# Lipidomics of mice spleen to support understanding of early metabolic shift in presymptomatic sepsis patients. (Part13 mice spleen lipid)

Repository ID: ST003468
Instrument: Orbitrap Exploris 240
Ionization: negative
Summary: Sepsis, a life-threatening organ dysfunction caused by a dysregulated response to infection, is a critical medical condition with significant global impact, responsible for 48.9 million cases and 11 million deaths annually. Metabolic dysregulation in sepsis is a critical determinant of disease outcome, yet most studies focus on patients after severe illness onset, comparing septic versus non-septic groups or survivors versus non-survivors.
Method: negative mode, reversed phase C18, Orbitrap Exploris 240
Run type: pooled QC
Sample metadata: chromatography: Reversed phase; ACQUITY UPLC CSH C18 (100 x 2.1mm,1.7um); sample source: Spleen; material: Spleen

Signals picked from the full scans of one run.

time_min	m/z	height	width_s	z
10.49	918.487	2.1e5	5	-
10.49	966.490	2.0e5	5	-
10.49	1153.127	1.9e5	10	-
10.49	1045.174	1.9e5	12	-
10.49	1070.215	1.9e5	6	-
10.50	964.484	1.0e6	12	-
10.50	1055.247	6.6e5	11	-
10.50	1026.108	5.5e5	11	-
10.50	803.196	4.5e5	8	-
10.50	1087.249	3.1e5	10	-
10.50	1043.176	3.0e5	12	-
10.50	767.576	2.7e5	11	-
10.50	803.104	2.4e5	7	-
10.50	749.134	2.1e5	8	-
10.50	1042.172	2.1e5	10	-
10.51	1137.247	6.1e5	11	-
10.51	1050.252	5.7e5	9	-
10.51	299.044	4.8e5	8	-
10.51	1060.231	4.3e5	9	1
10.51	1034.247	3.2e5	8	-
10.51	911.463	2.8e5	5	-
10.51	1109.178	2.0e5	8	-
10.51	730.177	2.0e5	8	-
10.52	298.047	7.9e5	9	-
10.52	824.497	6.0e5	7	1
10.52	1167.121	5.4e5	20	1
10.52	1026.441	5.1e5	10	1
10.52	851.511	4.1e5	8	-
10.52	203.074	3.8e5	9	-
10.52	1080.172	3.4e5	9	-
10.52	1175.153	3.3e5	18	-
10.52	1059.231	3.3e5	10	-
10.52	1132.125	2.8e5	8	-
10.52	256.817	2.2e5	10	-
10.52	1073.151	2.2e5	14	-
10.52	256.317	2.1e5	10	-
10.52	954.456	2.1e5	8	-
10.52	256.310	1.9e5	7	-
10.54	1053.248	1.8e6	12	1
10.54	203.087	1.1e6	12	-
